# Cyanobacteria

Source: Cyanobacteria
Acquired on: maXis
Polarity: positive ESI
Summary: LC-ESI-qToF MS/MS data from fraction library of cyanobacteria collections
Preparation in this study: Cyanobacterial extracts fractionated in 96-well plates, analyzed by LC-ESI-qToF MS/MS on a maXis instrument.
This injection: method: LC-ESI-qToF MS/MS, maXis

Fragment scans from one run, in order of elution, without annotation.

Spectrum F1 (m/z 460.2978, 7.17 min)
147.1159:579 196.8177:421 199.1467:421 205.1243:508 207.1217:561 277.8964:508 301.2108:438 314.2724:438 344.4261:438 350.6897:710 367.1711:473 399.2940:491 434.5135:447 457.3387:999

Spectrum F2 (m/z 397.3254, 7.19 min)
86.1234:114 173.0093:106 194.1296:101 197.0764:999 198.0779:139 309.1281:116 317.1974:164 321.2338:122 339.0286:106 376.8570:110 379.2748:232 380.2882:102 386.7548:118 395.3011:155

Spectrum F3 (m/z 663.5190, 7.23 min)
107.0487:618 125.9336:528 145.0999:494 187.1550:606 208.9104:674 219.1007:505 230.1523:572 325.2740:999 372.2985:730 385.2923:606 392.1440:494 395.1729:595 480.8664:494 633.3447:663

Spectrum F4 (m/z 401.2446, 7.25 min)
122.0509:580 145.1050:287 157.0339:265 233.1550:309 246.1537:254 293.1349:248 300.2107:243 302.2445:635 303.3191:287 309.1638:303 321.2393:397 355.2111:248 398.2942:519 399.3058:999

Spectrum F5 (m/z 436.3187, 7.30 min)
100.8735:799 175.0018:766 189.0080:866 256.7474:999 257.2356:866 283.0630:932 301.1724:833 334.8701:882 365.6884:816 367.2163:766 392.2763:833 414.7408:799 420.2744:882 434.2971:916

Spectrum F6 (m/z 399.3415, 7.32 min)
123.1150:351 130.0588:367 167.1071:437 168.0398:453 172.9962:515 191.0415:359 228.1787:359 305.9865:531 313.1021:429 318.8586:461 329.2851:367 354.8543:414 358.9643:375 397.2884:999

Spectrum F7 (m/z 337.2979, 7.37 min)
97.0721:90 132.0551:101 156.1430:91 189.1251:91 205.2016:91 224.1620:88 254.2477:113 301.2872:168 311.1721:85 319.2979:322 320.2968:181 325.6981:95 335.1465:123 335.2527:999

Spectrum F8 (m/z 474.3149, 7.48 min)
147.1115:874 251.0116:999 309.1428:999 335.1740:853 337.0825:895 341.9051:916 344.2572:957 364.2793:853 390.2237:936 425.3159:916 438.2860:936 439.2574:936 465.2528:978 471.3822:978

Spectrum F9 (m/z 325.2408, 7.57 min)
128.0646:777 139.0036:793 181.1188:888 185.0643:825 218.1268:919 225.0568:793 247.0536:840 285.2985:856 286.3113:825 289.2489:745 305.0857:825 305.2491:999 307.2520:825 323.2521:793

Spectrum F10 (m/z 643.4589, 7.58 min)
262.1734:78 277.1537:56 287.1708:73 315.2369:58 325.2039:65 325.2620:74 341.1765:999 342.1824:348 342.2727:54 359.1921:123 360.1962:54 392.3042:73 497.1694:53 604.4103:54

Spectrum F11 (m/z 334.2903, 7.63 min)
105.0667:429 123.1159:172 128.0872:169 149.9642:181 193.1938:162 237.1870:165 249.2141:172 294.2741:221 300.2003:159 301.2870:282 302.2142:159 313.1839:159 319.2952:999 320.2977:196

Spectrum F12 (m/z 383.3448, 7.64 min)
138.1322:704 180.0784:768 220.0980:614 266.0677:704 286.3183:640 287.1778:614 303.1630:640 321.1665:884 326.2480:832 341.1794:691 354.0382:640 360.6943:614 363.2395:614 381.2944:999

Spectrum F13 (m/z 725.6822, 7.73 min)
219.0919:105 236.0660:105 283.1374:107 286.1832:139 288.1564:116 289.1032:107 374.3001:999 375.3032:593 392.3084:185 408.3058:157 495.3688:130 722.5070:110 723.3584:107 723.4042:146

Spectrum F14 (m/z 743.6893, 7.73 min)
167.0736:44 262.1762:84 291.1577:42 298.3508:41 305.2107:44 310.1887:41 346.2944:42 374.3009:999 375.2206:47 375.3059:248 392.3117:115 393.3125:51 463.2964:46 729.4243:45

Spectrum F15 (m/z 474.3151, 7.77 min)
471.3618:999

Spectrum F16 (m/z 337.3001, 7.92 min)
123.1086:616 135.1217:569 149.1317:674 179.1794:627 222.1270:604 258.2819:581 281.1785:778 301.2171:999 302.2245:639 314.7355:627 319.2966:720 335.1418:836 335.2122:616 335.3378:650

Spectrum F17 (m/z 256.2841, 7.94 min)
87.0734:782 157.0806:739 171.1162:898 182.1001:840 193.2484:811 194.1238:811 197.1499:767 213.9120:999 215.9241:753 222.1009:739 225.1398:753 226.8514:724 238.9397:753 241.0890:782

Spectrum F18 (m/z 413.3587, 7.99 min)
162.1322:203 179.1734:189 285.1755:302 299.1898:457 325.2060:257 337.2722:268 347.1890:515 369.2340:261 376.3207:999 377.3162:810 379.2440:192 397.2975:216 411.2557:340 411.3152:275

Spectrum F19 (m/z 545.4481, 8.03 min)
115.0322:552 179.1044:999 236.2004:565 285.1469:565 293.1409:670 355.1581:657 379.1439:631 431.2297:762 439.1061:618 469.7531:552 501.2433:670 504.3173:749 515.8295:565 529.2085:670

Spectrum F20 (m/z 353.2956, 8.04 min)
140.0499:292 142.1581:414 147.1177:307 210.1818:521 263.2311:268 288.9158:346 300.2035:268 301.2148:287 325.6621:317 335.2915:302 338.3440:327 350.1910:263 351.2319:999 351.2843:283

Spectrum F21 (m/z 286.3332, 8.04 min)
97.0584:605 109.0952:633 113.0979:563 119.0894:760 155.1718:689 165.1627:689 189.1646:999 190.1679:731 208.1727:773 238.1380:605 253.2077:577 256.1491:591 268.2929:619 284.3278:718

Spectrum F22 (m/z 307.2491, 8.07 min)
107.0857:511 127.0730:409 140.1463:443 173.0852:500 198.8671:567 224.2838:500 254.1076:465 263.2178:533 273.0932:511 278.1656:602 288.1089:420 305.1699:999 305.2643:522

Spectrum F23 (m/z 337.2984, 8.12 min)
103.0037:602 132.9849:448 195.1651:525 207.0900:487 229.1083:487 231.9247:692 243.2198:615 263.1284:563 273.1389:500 276.9051:563 279.1833:999 292.1700:500 303.2971:512 317.7430:602

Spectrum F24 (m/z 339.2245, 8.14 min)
103.0523:116 114.8528:114 165.1572:121 241.1107:121 263.9900:116 279.1918:999 284.7301:126 307.7226:121 309.2573:154 314.7523:137 327.2365:119 329.1837:123 337.2220:114 337.2687:638

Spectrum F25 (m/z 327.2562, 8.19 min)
129.0667:330 130.0659:314 131.0802:306 188.0822:322 197.0164:347 209.1322:411 237.8863:330 258.1760:330 287.1959:637 288.9581:427 299.2044:363 307.1894:363 309.2161:322 325.2736:999

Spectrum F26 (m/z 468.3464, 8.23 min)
109.1015:90 140.0641:99 149.1147:99 193.1550:88 257.0068:101 270.2298:95 340.1663:112 349.2294:95 391.2142:119 405.2794:99 411.1749:92 451.3196:97 466.3078:117 466.5327:999

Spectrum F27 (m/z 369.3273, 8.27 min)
119.0805:613 130.0429:999 131.0845:522 158.9649:534 171.0956:511 210.1376:749 236.1453:500 257.2233:534 266.1710:602 300.1479:590 302.1893:534 302.3173:658 313.2113:556 367.1804:579

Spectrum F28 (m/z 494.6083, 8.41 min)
135.0547:291 182.0526:395 198.2059:302 226.9498:966 242.2721:285 277.1052:324 279.2098:302 288.9203:999 362.9247:307 379.2481:302 389.2299:307 420.3202:412 424.8878:357 441.4464:351

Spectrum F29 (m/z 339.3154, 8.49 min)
107.0854:327 208.0790:369 210.0389:403 221.1109:344 233.1142:428 258.1588:386 267.2722:520 293.1760:596 311.1846:739 320.8938:411 329.1971:411 336.7897:537 337.2750:999 337.3548:336

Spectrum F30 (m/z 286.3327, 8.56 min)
135.0547:357 141.9574:350 143.0790:408 145.1026:365 170.0796:438 176.1419:365 206.0467:328 216.0537:357 220.8636:336 220.9371:350 242.1264:350 280.1450:372 284.2543:350 284.2911:999
